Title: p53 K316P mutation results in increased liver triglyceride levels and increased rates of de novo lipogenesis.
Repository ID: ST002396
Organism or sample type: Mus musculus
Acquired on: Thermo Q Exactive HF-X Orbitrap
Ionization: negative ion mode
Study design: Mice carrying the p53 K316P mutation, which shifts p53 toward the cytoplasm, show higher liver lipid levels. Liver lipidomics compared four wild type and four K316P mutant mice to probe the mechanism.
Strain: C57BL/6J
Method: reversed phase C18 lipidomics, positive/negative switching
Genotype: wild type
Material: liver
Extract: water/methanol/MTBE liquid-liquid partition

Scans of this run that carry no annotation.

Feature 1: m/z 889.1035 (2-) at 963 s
<peaks>
149.857;185
168.651;162
227.201;999
339.722;147
345.309;160
652.401;170
774.994;249
816.352;168
962.492;225
1418.428;194
</peaks>

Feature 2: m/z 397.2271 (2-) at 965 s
<peaks>
58.499;70
59.645;61
61.005;106
61.009;131
72.073;66
96.959;402
101.497;69
134.149;73
236.033;64
397.227;999
</peaks>

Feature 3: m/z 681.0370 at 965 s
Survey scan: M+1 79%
<peaks>
53.267;331
59.216;298
61.008;999
113.574;369
119.215;326
294.528;352
394.682;412
681.040;583
</peaks>

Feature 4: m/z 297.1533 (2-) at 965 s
<peaks>
61.006;24
173.833;19
183.012;94
183.138;23
192.893;19
228.989;38
248.995;20
256.982;75
276.991;59
297.153;999
</peaks>

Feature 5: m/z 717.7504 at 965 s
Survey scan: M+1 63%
<peaks>
61.003;999
302.190;861
336.200;478
358.008;552
384.476;569
600.378;521
</peaks>

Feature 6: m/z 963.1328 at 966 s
<peaks>
78.958;999
149.813;215
210.018;258
416.464;251
956.301;258
</peaks>

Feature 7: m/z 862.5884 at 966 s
<peaks>
61.006;751
61.009;820
213.014;999
395.762;593
</peaks>

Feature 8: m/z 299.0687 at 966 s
<peaks>
172.872;56
204.988;69
213.014;115
217.198;179
232.982;47
238.991;57
253.253;57
257.021;999
278.984;515
299.068;445
</peaks>

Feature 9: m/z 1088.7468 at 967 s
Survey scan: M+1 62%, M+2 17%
<peaks>
143.118;408
155.082;784
157.135;368
186.125;541
197.130;868
217.019;999
256.206;400
432.891;365
893.627;429
1088.740;526
</peaks>

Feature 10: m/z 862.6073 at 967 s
<peaks>
61.007;999
158.139;409
213.014;460
</peaks>

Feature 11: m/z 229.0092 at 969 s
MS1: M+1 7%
<peaks>
229.009;999
</peaks>

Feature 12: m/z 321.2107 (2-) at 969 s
<peaks>
61.006;31
96.959;523
216.557;25
216.853;26
252.989;27
254.986;66
280.984;41
300.991;81
302.245;38
321.210;999
</peaks>

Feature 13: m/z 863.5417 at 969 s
<peaks>
98.096;435
116.869;428
191.232;436
213.015;999
302.233;618
438.147;443
546.578;459
715.370;415
728.843;413
753.340;470
</peaks>

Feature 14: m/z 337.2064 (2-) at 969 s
<peaks>
59.623;33
60.748;71
96.959;243
216.678;112
238.698;35
266.985;53
276.990;52
296.998;51
316.986;132
337.206;999
</peaks>

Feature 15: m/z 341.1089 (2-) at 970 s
<peaks>
59.013;408
61.008;173
71.013;260
89.023;999
101.023;204
113.023;191
119.034;331
179.056;126
300.987;128
320.997;132
</peaks>

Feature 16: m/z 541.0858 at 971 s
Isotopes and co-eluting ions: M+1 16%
<peaks>
120.897;36
144.964;61
191.054;40
195.024;86
211.125;36
213.014;714
257.004;52
431.977;34
497.096;999
497.179;52
</peaks>

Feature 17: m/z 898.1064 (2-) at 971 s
<peaks>
158.924;196
215.579;999
227.201;654
412.140;186
439.458;158
792.975;172
</peaks>

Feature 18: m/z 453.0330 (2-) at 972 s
<peaks>
50.786;85
60.708;107
112.985;105
143.011;265
213.014;518
217.435;275
278.460;87
378.563;94
419.162;92
453.034;999
</peaks>

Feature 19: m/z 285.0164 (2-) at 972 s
<peaks>
55.130;85
59.345;98
73.644;86
86.662;87
216.989;215
217.423;401
223.205;91
244.983;216
257.022;999
264.987;419
</peaks>

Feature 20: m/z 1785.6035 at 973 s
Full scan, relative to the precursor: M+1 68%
<peaks>
129.381;196
130.095;184
160.810;200
356.792;176
495.458;349
539.447;999
557.456;305
646.416;185
</peaks>

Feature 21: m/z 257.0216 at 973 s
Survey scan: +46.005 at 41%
<peaks>
75.039;102
92.994;106
94.031;96
213.014;999
216.989;211
217.918;167
217.942;159
228.987;125
231.024;97
236.996;160
</peaks>

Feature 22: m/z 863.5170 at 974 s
<peaks>
61.008;648
213.014;999
237.980;360
309.749;402
356.039;398
515.318;388
697.029;422
</peaks>

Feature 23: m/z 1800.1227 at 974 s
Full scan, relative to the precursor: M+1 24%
<peaks>
127.536;123
158.924;152
188.303;137
207.744;129
214.920;999
231.379;129
302.193;163
366.738;142
775.953;142
1800.097;303
</peaks>

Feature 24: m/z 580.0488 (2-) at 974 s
<peaks>
60.960;129
92.042;53
101.213;58
119.412;56
177.150;73
191.327;55
214.898;131
214.924;385
367.038;96
580.049;999
</peaks>

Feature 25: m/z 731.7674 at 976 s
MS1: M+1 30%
<peaks>
74.095;701
91.096;723
158.968;728
160.150;714
514.778;773
533.978;999
699.387;843
</peaks>

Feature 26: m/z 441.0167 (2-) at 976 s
<peaks>
61.005;80
61.008;125
86.253;63
91.743;59
96.959;191
115.976;60
117.762;57
146.639;63
302.237;118
441.016;999
</peaks>

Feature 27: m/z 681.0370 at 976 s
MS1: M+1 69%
<peaks>
61.006;999
61.009;679
112.973;473
167.996;479
359.696;511
681.034;804
</peaks>

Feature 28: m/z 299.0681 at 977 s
<peaks>
90.068;67
172.913;54
213.015;108
216.032;326
232.983;107
238.993;102
253.255;75
257.022;999
278.985;561
299.068;535
</peaks>

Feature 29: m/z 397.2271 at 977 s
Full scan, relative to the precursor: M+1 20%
<peaks>
61.006;189
61.921;68
96.959;371
131.908;69
290.985;80
300.144;77
302.193;141
397.227;999
</peaks>

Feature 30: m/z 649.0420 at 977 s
<peaks>
61.006;305
61.009;311
65.932;148
67.073;152
162.955;159
207.150;148
238.264;154
435.020;194
550.707;172
649.043;999
</peaks>
